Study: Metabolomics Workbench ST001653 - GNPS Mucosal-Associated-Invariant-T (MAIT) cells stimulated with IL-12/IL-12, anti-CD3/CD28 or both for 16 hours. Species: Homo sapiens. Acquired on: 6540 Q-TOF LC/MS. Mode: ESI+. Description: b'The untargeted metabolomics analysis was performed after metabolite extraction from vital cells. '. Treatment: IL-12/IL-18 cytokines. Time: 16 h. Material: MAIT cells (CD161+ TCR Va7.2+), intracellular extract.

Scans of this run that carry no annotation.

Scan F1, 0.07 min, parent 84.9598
60.9854 [910]
61.0333 [34]
79.9412 [34]
84.9599 [999]

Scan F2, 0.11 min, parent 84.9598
70.9419 [762]
70.9842 [49]
84.9588 [999]

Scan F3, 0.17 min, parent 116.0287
60.9735 [195]
60.9864 [999]
61.0197 [89]
62.9819 [116]
70.9402 [357]
70.9636 [39]
71.9880 [30]
72.9372 [406]
72.9529 [83]
75.0002 [378]
75.0259 [27]
76.9968 [224]
77.0134 [53]
86.0175 [481]
86.0672 [20]
86.9451 [35]

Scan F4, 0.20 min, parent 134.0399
60.9866 [999]
61.0080 [101]
61.0229 [56]
61.0571 [114]
70.9581 [263]
75.0030 [860]
89.9506 [317]
92.0239 [329]
92.9018 [533]
93.0106 [575]
93.0556 [61]
95.0092 [317]
116.9320 [274]
118.9208 [371]
118.9474 [57]
119.0953 [61]
122.0593 [170]
130.9409 [85]

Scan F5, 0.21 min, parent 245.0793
91.9681 [116]
96.9377 [228]
102.0664 [49]
129.9720 [395]
140.9136 [124]
143.8190 [216]
145.1881 [55]
151.1800 [58]
158.1618 [80]
160.9057 [247]
176.9629 [877]
177.0083 [53]
180.9321 [466]
180.9760 [43]
197.9547 [232]
209.8734 [999]
221.7738 [128]
227.8812 [410]

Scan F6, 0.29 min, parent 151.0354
66.0190 [524]
66.0509 [29]
66.9342 [20]
68.9630 [145]
68.9821 [645]
69.0754 [28]
69.9811 [999]
70.9781 [83]
72.9367 [26]
104.9566 [332]
104.9878 [20]
105.0156 [30]
110.0095 [316]
110.0270 [76]
110.0432 [22]

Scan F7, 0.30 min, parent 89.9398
61.3326 [120]
61.3817 [491]
69.6958 [305]
70.1833 [356]
72.2830 [548]
80.9397 [999]
82.2739 [346]

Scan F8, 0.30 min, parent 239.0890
72.9369 [999]
72.9840 [75]
84.9615 [914]
85.0035 [44]
118.8866 [57]
153.9076 [218]
153.9212 [72]
162.0884 [432]
172.8615 [334]
198.9296 [356]
200.8715 [282]
207.0097 [118]
207.0467 [135]
207.1735 [92]
212.8428 [26]
232.8064 [122]

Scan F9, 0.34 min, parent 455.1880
263.3146 [72]
282.6898 [9]
291.9236 [95]
318.8141 [69]
318.8449 [9]
345.0500 [29]
356.8627 [27]
386.0918 [168]
390.7437 [170]
391.7919 [167]
393.7837 [38]
398.7216 [86]
455.1903 [999]

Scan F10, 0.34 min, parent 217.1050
96.9596 [999]
96.9997 [59]
149.8973 [758]

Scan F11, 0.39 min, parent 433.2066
106.9677 [150]
137.0647 [999]
155.0677 [713]
155.1277 [380]
303.8049 [362]
337.0063 [126]
345.1523 [798]
345.1801 [209]
347.8289 [246]
352.9728 [165]
374.1853 [97]
374.7978 [661]
374.8532 [84]
387.7474 [647]
397.3296 [984]
397.4096 [59]
398.0757 [171]
398.7936 [249]

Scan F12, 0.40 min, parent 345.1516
72.9380 [618]
106.8634 [76]
114.0658 [73]
156.9500 [21]
180.9283 [492]
180.9775 [49]
264.9042 [160]
265.8899 [77]
286.2515 [37]
328.8510 [655]
328.8998 [69]
328.9377 [33]
345.1523 [999]

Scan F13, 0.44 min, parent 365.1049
60.0445 [999]
60.0778 [59]
60.9056 [42]
136.0611 [256]
174.1904 [84]
178.0844 [63]
268.1902 [67]
279.8089 [692]
283.2541 [121]
289.9959 [74]
294.0233 [53]
295.8529 [708]
301.2165 [143]
303.7333 [151]
319.7338 [59]
323.2829 [269]
331.7910 [156]
351.9338 [118]

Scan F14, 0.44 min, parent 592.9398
130.0427 [256]
158.0131 [90]
250.1121 [545]
317.8013 [176]
335.0800 [222]
398.9627 [489]
425.8654 [106]
434.4173 [125]
446.8805 [329]
457.8017 [999]
457.8900 [106]
463.3283 [212]
485.4074 [478]
498.7457 [201]
536.0289 [473]
536.3010 [192]
559.6421 [598]
560.8887 [216]

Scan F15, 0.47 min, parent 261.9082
102.0137 [150]
110.9744 [894]
130.0903 [68]
135.0527 [772]
135.1024 [64]
137.0673 [999]
137.0900 [198]
151.9211 [100]
152.0600 [60]
158.9022 [845]
158.9285 [111]
180.8652 [266]
186.8958 [756]
187.8770 [813]
206.0733 [68]
250.8547 [280]
250.9018 [31]

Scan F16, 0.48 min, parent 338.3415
67.0908 [106]
83.0853 [410]
84.9585 [999]
103.0749 [333]
109.0993 [948]
139.1101 [384]
157.8950 [210]
216.8947 [153]
224.8182 [211]
230.9048 [377]
235.8613 [716]
248.8261 [466]
278.8974 [601]
279.8601 [181]
279.9297 [121]
281.8553 [690]
291.3372 [438]
325.1325 [130]

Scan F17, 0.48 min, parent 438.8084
80.8818 [54]
136.0631 [469]
230.7626 [93]
313.9007 [314]
314.3568 [70]
317.8411 [293]
336.7722 [200]
359.8255 [83]
360.2664 [527]
366.2733 [325]
367.7958 [668]
367.8523 [76]
383.2445 [999]
383.3256 [112]
383.3530 [55]
383.3939 [43]
384.3550 [266]
385.7956 [228]

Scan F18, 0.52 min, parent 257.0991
84.9583 [211]
115.1155 [71]
127.8836 [371]
127.9036 [94]
136.9213 [240]
155.1004 [58]
172.0103 [60]
186.9195 [235]
194.9053 [247]
198.9295 [759]
198.9885 [31]
199.0763 [48]
200.9285 [999]
200.9863 [64]
217.2670 [43]
238.8571 [344]
239.9602 [161]

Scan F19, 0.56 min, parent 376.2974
84.9578 [695]
84.9736 [141]
101.1200 [76]
134.0458 [959]
134.0927 [92]
155.0663 [198]
244.9120 [999]
244.9518 [103]
268.0280 [212]
269.9181 [460]
313.8334 [479]
315.9804 [240]
319.7783 [744]
328.2769 [865]
333.6616 [61]
343.7725 [465]
355.0795 [159]
355.3619 [245]

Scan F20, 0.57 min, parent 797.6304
112.8957 [414]
123.8924 [261]
154.8807 [343]
246.2791 [122]
310.8527 [118]
352.2383 [328]
382.7940 [113]
425.4852 [171]
477.2943 [119]
497.8807 [104]
553.0428 [662]
640.6008 [49]
711.6049 [342]
722.5146 [518]
761.2795 [377]
761.5064 [999]
762.3275 [157]
766.1068 [256]

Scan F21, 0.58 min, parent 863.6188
80.9474 [999]
96.0296 [182]
250.0888 [359]
269.9246 [246]
320.9484 [112]
471.1191 [256]
487.1795 [148]
508.6905 [97]
548.6622 [332]
557.2625 [344]
609.7570 [165]
622.9539 [77]
650.8488 [130]
707.0371 [54]
806.0322 [731]
809.5961 [410]
816.1003 [434]
828.4537 [60]

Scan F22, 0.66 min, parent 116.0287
60.9370 [218]
60.9462 [92]
60.9861 [746]
63.0029 [378]
63.0215 [49]
72.0795 [455]
72.9365 [999]
72.9856 [962]
73.0241 [67]
74.9303 [464]
74.9992 [199]
91.1167 [95]
95.9199 [53]

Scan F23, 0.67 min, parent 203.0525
84.9586 [999]
84.9882 [89]
84.9957 [92]
85.9424 [599]
90.9002 [78]
98.9875 [438]
120.9520 [371]
120.9747 [39]
135.1111 [179]
136.0629 [539]
137.9285 [489]

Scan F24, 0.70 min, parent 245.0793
129.9014 [999]
129.9673 [63]
144.9154 [986]
144.9512 [37]
156.9418 [908]
156.9958 [49]
164.9214 [401]
185.9075 [350]
186.9973 [424]
188.9036 [444]
209.2116 [151]
210.8704 [294]
229.8877 [85]
232.2410 [35]

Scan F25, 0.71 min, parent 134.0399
60.9858 [999]
61.0305 [37]
64.9276 [539]
86.0189 [257]
88.0117 [324]
92.9934 [528]
93.0603 [167]
95.1107 [127]
105.0011 [215]
105.0208 [59]
118.9218 [366]

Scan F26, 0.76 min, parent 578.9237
72.9123 [122]
214.1111 [159]
279.6969 [154]
318.3356 [81]
329.9245 [317]
486.1343 [999]
515.7785 [810]
521.1240 [421]
522.5551 [378]
523.7046 [583]
528.3210 [192]
533.6631 [599]
534.1640 [622]
560.9133 [430]

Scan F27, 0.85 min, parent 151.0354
66.0191 [445]
66.9326 [47]
67.0194 [127]
68.0152 [69]
68.9427 [30]
68.9825 [999]
69.0174 [32]
69.9828 [315]
70.9795 [135]
71.9870 [43]
96.9361 [45]
110.0087 [87]
112.9204 [78]

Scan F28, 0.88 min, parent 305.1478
86.0583 [116]
127.9997 [158]
136.0597 [116]
145.0277 [289]
157.0273 [285]
183.0415 [223]
185.0370 [111]
185.0584 [772]
186.0616 [107]
187.0538 [698]
221.1232 [152]
230.9101 [102]
257.1277 [438]
257.1653 [112]
258.1263 [139]
259.1427 [999]
261.1383 [190]
262.1385 [147]

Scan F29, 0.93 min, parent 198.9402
70.0440 [28]
72.0791 [296]
75.0906 [183]
84.9588 [696]
85.0117 [21]
85.0656 [60]
88.0745 [315]
102.0904 [999]
102.9473 [173]
108.9629 [158]
112.1089 [126]
129.1371 [128]

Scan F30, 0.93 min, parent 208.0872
91.0546 [43]
137.0144 [245]
139.0089 [433]
151.0335 [21]
177.0228 [458]
177.1830 [50]
208.0878 [999]
